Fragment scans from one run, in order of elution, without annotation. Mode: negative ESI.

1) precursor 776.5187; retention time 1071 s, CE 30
{"masses": [59.0135, 78.9590, 140.0117, 196.0378, 269.2486, 269.2774, 279.2321, 281.2487, 282.2517, 283.2396, 283.2691, 284.2715, 303.1881, 327.2327, 328.2367, 329.2399, 466.2940],
 "heights": [5, 21, 12, 11, 100, 4, 21, 17, 14, 22, 4, 5, 3, 55, 5, 5, 7]}

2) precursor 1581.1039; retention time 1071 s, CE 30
{"masses": [54.5869, 59.0135, 88.4725, 90.0785, 91.0322, 96.2848, 111.1959, 121.9366, 132.5008, 141.8379, 157.4688, 158.7093, 224.8605, 283.2440, 284.2436, 327.2339, 436.2823, 531.8909, 619.4668, 746.5092, 747.5143, 794.3719, 1018.3262, 1478.3850, 1503.6199],
 "heights": [11, 9, 11, 9, 10, 10, 12, 10, 10, 10, 12, 11, 11, 49, 15, 100, 20, 12, 15, 53, 41, 17, 13, 15, 13]}

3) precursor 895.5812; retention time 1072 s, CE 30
{"masses": [61.9880],
 "heights": [100]}

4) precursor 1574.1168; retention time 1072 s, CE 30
{"masses": [50.5181, 56.6973, 66.1963, 78.7104, 80.5969, 91.8055, 91.8107, 154.0321, 242.3721, 279.2332, 280.2366, 281.2480, 282.2501, 304.9022, 333.0352, 335.5523, 740.5184, 741.5215, 873.3887, 1140.3308, 1398.8538],
 "heights": [3, 4, 4, 5, 4, 9, 6, 5, 5, 100, 17, 41, 6, 4, 4, 5, 8, 20, 5, 6, 5]}

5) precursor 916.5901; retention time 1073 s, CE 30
{"masses": [78.9590, 96.9695, 152.9960, 241.0117, 242.0151, 247.0099, 283.2648, 284.2664, 285.2709, 331.2628, 332.2680, 333.2696, 458.7710, 627.6597, 916.5832],
 "heights": [22, 12, 20, 46, 23, 11, 60, 100, 40, 16, 41, 22, 12, 14, 58]}

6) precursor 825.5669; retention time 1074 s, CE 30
{"masses": [78.9586, 205.7727, 221.8939, 268.8315, 283.2647, 297.2799, 298.2840, 303.2330, 407.8275, 477.2958, 692.5735, 765.5021],
 "heights": [8, 9, 10, 8, 81, 14, 14, 100, 9, 11, 9, 32]}

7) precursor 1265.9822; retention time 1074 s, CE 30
{"masses": [95.9481, 96.9854, 129.1679, 159.0154, 342.7406, 526.6375, 890.1453],
 "heights": [81, 85, 85, 94, 87, 99, 100]}

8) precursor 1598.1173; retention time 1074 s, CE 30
{"masses": [67.2379, 70.2749, 70.9070, 74.8808, 79.5874, 91.8070, 92.5259, 97.2251, 101.5982, 102.9146, 132.7437, 140.0113, 196.6792, 255.2330, 283.2637, 285.2589, 301.2180, 302.2226, 303.2338, 329.2498, 330.2533, 555.9772, 764.5206, 765.5186, 1072.8346, 1120.3004, 1250.9680, 1428.0397],
 "heights": [9, 8, 9, 7, 8, 27, 11, 9, 8, 9, 10, 10, 9, 100, 34, 21, 37, 11, 39, 65, 17, 10, 47, 19, 11, 10, 11, 11]}

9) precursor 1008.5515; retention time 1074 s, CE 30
{"masses": [91.9675, 114.8524, 146.9612, 148.9538, 174.9559, 175.0247, 334.8515, 426.4041, 447.8693, 726.6224],
 "heights": [6, 7, 65, 9, 100, 11, 8, 9, 8, 9]}

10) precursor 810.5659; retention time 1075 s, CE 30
{"masses": [78.9589, 82.0628, 114.8628, 151.1711, 152.9955, 153.9233, 257.9686, 283.2641, 303.2324, 419.2552, 437.2683, 464.3155, 543.4180, 546.3635, 723.4916, 750.5475],
 "heights": [28, 4, 5, 5, 36, 4, 5, 98, 100, 10, 8, 19, 5, 5, 27, 32]}

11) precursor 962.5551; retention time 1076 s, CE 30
{"masses": [79.0436, 128.0351, 128.9599, 194.7907, 205.1628, 403.2627],
 "heights": [56, 100, 94, 56, 54, 63]}

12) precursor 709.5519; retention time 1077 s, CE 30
{"masses": [140.0118, 241.2173, 288.2926, 709.5515],
 "heights": [4, 43, 100, 15]}

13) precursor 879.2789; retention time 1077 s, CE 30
{"masses": [59.0134, 78.9591, 168.0430, 224.0692, 283.2662, 284.2697, 327.2334, 328.2332, 508.3370, 795.1011, 818.5690, 819.5688],
 "heights": [4, 4, 12, 8, 100, 23, 61, 14, 8, 3, 29, 19]}

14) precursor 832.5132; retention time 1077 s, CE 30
{"masses": [178.1508, 255.2337, 285.2601, 329.2481, 459.4263, 466.0163, 512.1109, 672.9121, 764.5199],
 "heights": [13, 100, 21, 88, 15, 15, 16, 17, 26]}

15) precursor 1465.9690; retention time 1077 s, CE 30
{"masses": [202.8918, 203.2282, 418.9828, 837.6412, 999.0337, 1310.7963, 1350.9934],
 "heights": [69, 79, 86, 81, 91, 100, 99]}

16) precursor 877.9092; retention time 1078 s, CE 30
{"masses": [168.0424, 224.0701, 229.1969, 283.2419, 283.2679, 327.2332, 371.9376, 403.6564, 450.1733, 518.1660, 807.0859, 818.5667, 856.4323],
 "heights": [6, 6, 7, 29, 100, 74, 3, 3, 3, 3, 4, 28, 3]}

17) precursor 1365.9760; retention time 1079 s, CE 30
{"masses": [187.1550, 563.5916, 686.7852, 783.9928],
 "heights": [74, 86, 100, 86]}

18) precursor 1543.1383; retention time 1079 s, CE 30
{"masses": [56.4019, 57.1328, 64.5966, 75.2662, 76.8782, 80.4196, 95.8751, 241.2178, 287.2865, 288.2932, 305.6656, 330.9534, 572.8011, 709.5508, 1343.1853],
 "heights": [4, 4, 4, 4, 4, 4, 5, 42, 5, 100, 4, 5, 5, 11, 6]}

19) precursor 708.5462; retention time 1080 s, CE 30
{"masses": [140.0118, 241.2174, 287.2864, 288.2927, 708.5419],
 "heights": [5, 55, 52, 100, 7]}

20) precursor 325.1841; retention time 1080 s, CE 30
{"masses": [51.8171, 51.9693, 62.2434, 67.6912, 74.3758, 85.2242, 100.6928, 121.4591, 128.6200, 165.3376, 183.0121, 325.1844],
 "heights": [2, 2, 2, 2, 2, 2, 2, 2, 2, 2, 4, 100]}

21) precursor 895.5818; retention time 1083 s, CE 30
{"masses": [61.9880],
 "heights": [100]}

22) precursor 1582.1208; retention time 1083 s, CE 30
{"masses": [75.0711, 82.7351, 91.8077, 181.8161, 236.2676, 250.0090, 281.2495, 283.2421, 327.2330, 328.2361, 329.2502, 415.2673, 728.9896, 748.5249, 763.3632],
 "heights": [10, 13, 100, 11, 11, 12, 24, 14, 49, 13, 16, 14, 14, 23, 16]}

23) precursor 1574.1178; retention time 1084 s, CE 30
{"masses": [53.7683, 58.7561, 68.0106, 73.2300, 73.7788, 75.7336, 91.8088, 122.8963, 124.9063, 149.9969, 158.0065, 249.3545, 255.2319, 264.0100, 279.2334, 281.2495, 305.2491, 634.6857, 740.5234, 854.6720, 1284.3602, 1347.1860],
 "heights": [10, 11, 10, 9, 12, 10, 49, 11, 10, 14, 11, 11, 14, 12, 100, 28, 25, 14, 21, 14, 18, 13]}

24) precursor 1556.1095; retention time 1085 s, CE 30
{"masses": [59.0133, 71.4479, 73.7317, 78.9589, 80.1411, 91.8076, 126.8547, 141.8981, 196.0376, 206.3861, 259.2435, 273.8106, 303.2332, 304.2375, 321.3810, 329.2510, 390.1071, 436.2840, 437.2843, 722.5111, 723.5145, 773.5597, 1133.4375, 1389.2765],
 "heights": [3, 4, 3, 6, 4, 23, 4, 4, 5, 4, 4, 4, 100, 26, 4, 5, 6, 16, 7, 24, 22, 4, 5, 5]}

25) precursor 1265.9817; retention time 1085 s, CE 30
{"masses": [492.4203, 540.6063, 574.6918, 606.4313, 646.0670, 697.1945, 724.1136, 788.8238, 993.3664, 1094.3765, 1152.2373],
 "heights": [98, 78, 87, 95, 87, 86, 100, 90, 87, 96, 89]}

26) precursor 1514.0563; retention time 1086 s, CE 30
{"masses": [56.5345, 61.2938, 67.7032, 67.7080, 78.8755, 88.4805, 91.8087, 94.2655, 197.7744, 218.8028, 233.1508, 261.3531, 281.2484, 286.5402, 287.3147, 303.2332, 304.2350, 329.2484, 330.2491, 431.7131, 722.5092, 790.5334],
 "heights": [9, 10, 11, 9, 10, 11, 51, 11, 10, 12, 11, 11, 51, 12, 13, 100, 15, 65, 15, 14, 19, 15]}

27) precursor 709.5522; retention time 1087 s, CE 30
{"masses": [140.0116, 241.2174, 288.2926, 709.5507],
 "heights": [3, 39, 100, 15]}

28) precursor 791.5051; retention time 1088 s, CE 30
{"masses": [59.0136, 78.9590, 140.0119, 196.0378, 231.2113, 281.2486, 282.2519, 285.2594, 286.2619, 303.2323, 304.2357, 329.2486, 330.2523, 478.2921, 479.2964, 723.5117],
 "heights": [11, 12, 21, 13, 7, 100, 65, 26, 19, 18, 15, 89, 71, 10, 7, 7]}

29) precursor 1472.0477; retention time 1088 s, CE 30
{"masses": [78.9591, 140.0118, 196.0388, 198.0272, 231.7463, 259.2429, 303.2331, 304.2356, 329.2486, 436.2833, 722.5061, 748.5211],
 "heights": [5, 5, 9, 5, 5, 5, 100, 6, 28, 20, 26, 21]}

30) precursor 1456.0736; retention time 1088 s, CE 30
{"masses": [78.9590, 140.0118, 259.2448, 303.2332, 418.2725, 436.2829, 722.5135, 992.6539],
 "heights": [4, 5, 9, 100, 3, 15, 43, 3]}

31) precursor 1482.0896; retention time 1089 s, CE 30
{"masses": [140.0113, 147.0980, 237.8639, 303.2325, 329.2483, 368.1613, 386.3455, 402.7498, 427.3390, 436.2838, 438.3181, 451.4134, 461.3623, 506.8037, 591.8398, 722.5107, 748.5260, 830.1979, 1010.7563, 1052.5062, 1114.2441],
 "heights": [6, 3, 4, 100, 30, 3, 3, 3, 4, 14, 3, 4, 4, 3, 3, 22, 22, 4, 5, 4, 5]}

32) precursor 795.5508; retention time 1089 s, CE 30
{"masses": [61.9881, 255.2332, 281.2506, 282.2517, 342.9515, 626.0654],
 "heights": [100, 18, 22, 13, 3, 4]}

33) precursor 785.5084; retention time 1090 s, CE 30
{"masses": [52.9577, 61.9878, 83.8798, 132.8824, 178.8678, 192.1673, 208.9891, 303.2334, 321.8383, 327.6695, 403.7019, 436.2852, 461.3637, 469.4069, 633.6569, 722.5081, 763.4047],
 "heights": [5, 7, 7, 6, 7, 7, 7, 100, 6, 8, 8, 11, 7, 7, 8, 16, 8]}

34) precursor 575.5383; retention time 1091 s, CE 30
{"masses": [223.2069, 240.2332, 241.2176, 244.2665, 266.2488, 270.2823, 282.2441, 421.9619, 481.5069, 497.5071, 499.5195, 529.4595, 529.5335, 530.5292],
 "heights": [11, 13, 13, 15, 59, 12, 7, 3, 6, 6, 11, 4, 100, 4]}

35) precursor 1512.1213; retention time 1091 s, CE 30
{"masses": [91.8094, 255.2330, 718.5403],
 "heights": [12, 100, 30]}

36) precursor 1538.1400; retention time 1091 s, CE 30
{"masses": [78.9589, 91.8054, 91.8115, 255.2329, 256.2372, 281.2481, 282.2526, 718.5365, 719.5354, 744.5503, 745.5555, 1015.7983],
 "heights": [3, 16, 6, 100, 17, 41, 11, 15, 4, 13, 5, 4]}

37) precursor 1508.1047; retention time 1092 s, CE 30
{"masses": [59.4231, 64.7320, 64.9986, 72.4938, 76.8721, 78.9587, 115.1135, 119.6754, 127.8951, 133.0890, 136.8231, 147.7411, 167.8004, 176.3999, 196.0376, 213.2468, 219.4563, 285.2591, 303.2327, 310.0963, 329.2495, 436.2827, 462.2972, 748.5261, 943.3704],
 "heights": [5, 6, 5, 6, 6, 10, 6, 6, 6, 6, 6, 6, 7, 6, 10, 6, 7, 9, 69, 6, 100, 26, 8, 54, 8]}

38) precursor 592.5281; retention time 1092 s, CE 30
{"masses": [61.9881],
 "heights": [100]}

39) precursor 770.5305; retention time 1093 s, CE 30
{"masses": [255.2063, 255.2330, 256.2375, 661.1527, 718.5355, 720.5424],
 "heights": [4, 100, 15, 3, 14, 5]}

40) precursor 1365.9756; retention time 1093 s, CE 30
{"masses": [80.0255, 117.1580, 136.8231, 156.9854, 610.7874],
 "heights": [85, 73, 75, 95, 100]}

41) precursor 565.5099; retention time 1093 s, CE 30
{"masses": [61.4735, 69.1148, 70.5310, 73.0601, 74.2272, 91.8050, 91.8099, 94.6311, 111.8053, 238.2948, 352.8191],
 "heights": [40, 43, 43, 47, 44, 59, 100, 50, 48, 51, 54]}

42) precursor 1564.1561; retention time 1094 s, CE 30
{"masses": [255.2328, 281.2486, 744.5549],
 "heights": [49, 100, 39]}

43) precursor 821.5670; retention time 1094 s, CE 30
{"masses": [61.9880, 281.2482],
 "heights": [100, 4]}

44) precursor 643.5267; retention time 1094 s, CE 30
{"masses": [68.9956, 112.9856],
 "heights": [39, 100]}

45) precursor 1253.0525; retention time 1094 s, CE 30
{"masses": [71.9627, 133.0411, 157.9714, 196.0379, 239.2374, 259.2415, 303.2330, 385.9758, 418.2694, 436.2821, 501.8576, 722.5153, 738.6390, 807.6718, 879.2114, 958.5121],
 "heights": [3, 3, 4, 4, 4, 14, 100, 4, 5, 14, 4, 35, 4, 4, 4, 4]}

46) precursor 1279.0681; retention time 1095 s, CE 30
{"masses": [59.0135, 78.9587, 140.0121, 196.0383, 207.8326, 259.2451, 303.2328, 329.2488, 394.1969, 462.2956, 491.7020, 748.5282, 749.5266, 828.0272, 883.0749, 1137.1566],
 "heights": [4, 5, 7, 7, 4, 6, 100, 94, 4, 16, 4, 60, 6, 5, 5, 6]}

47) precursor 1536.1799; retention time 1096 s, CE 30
{"masses": [78.9590, 79.5127, 91.8048, 91.8110, 101.9427, 135.0840, 168.0429, 255.2330, 281.2482, 282.2532, 329.2508, 330.2472, 529.8981, 579.6301, 608.1558, 715.5753, 716.5786, 855.8942, 1101.4276],
 "heights": [62, 3, 11, 13, 4, 3, 100, 13, 24, 4, 5, 4, 4, 4, 4, 98, 61, 4, 4]}

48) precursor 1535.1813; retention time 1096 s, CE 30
{"masses": [78.9590, 91.8080, 168.0431, 255.2334, 281.2489, 303.2333, 329.2496, 715.5762, 716.5833],
 "heights": [40, 16, 69, 3, 19, 3, 12, 100, 7]}

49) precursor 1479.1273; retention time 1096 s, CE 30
{"masses": [59.0133, 78.9589, 303.2330, 321.3735, 329.2484, 371.1572, 429.0006, 717.9144, 748.5323],
 "heights": [8, 9, 97, 9, 100, 9, 8, 9, 60]}

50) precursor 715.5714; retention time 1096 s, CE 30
{"masses": [55.0258, 78.9590, 104.9967, 130.0876, 168.0429, 217.8533, 255.2328, 256.2365, 279.2330, 280.2363, 715.5795],
 "heights": [3, 89, 4, 4, 100, 4, 16, 9, 51, 31, 96]}

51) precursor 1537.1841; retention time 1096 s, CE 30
{"masses": [50.6673, 57.0453, 61.0686, 78.9590, 91.8094, 101.2253, 114.3133, 152.1383, 154.2203, 168.0431, 169.0460, 183.2451, 202.9712, 229.3910, 255.2331, 281.2492, 282.2523, 305.1951, 393.0125, 541.1163, 715.5782, 716.5780, 717.5762, 718.5367, 744.5480, 1244.1472],
 "heights": [3, 4, 4, 69, 9, 5, 4, 5, 4, 90, 8, 4, 5, 5, 100, 72, 6, 5, 5, 5, 50, 76, 19, 11, 18, 6]}

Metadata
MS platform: Thermo Q Exactive Orbitrap
Preparation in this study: Heart tissue (15 mg) extracted with 90% isopropanol, dried, reconstituted in acetonitrile/isopropanol/water with Splash Lipidomix standards. C18 reversed-phase UHPLC, Q Exactive Orbitrap, data-dependent MS/MS, positive and negative mode in separate runs.
Sample: method: negative mode; run type: pooled QC; sample source: Heart; chromatography: Reversed phase; Imtakt Cadenza CD-C18 (150 x 2.1mm, 3um); material: Heart
Dataset: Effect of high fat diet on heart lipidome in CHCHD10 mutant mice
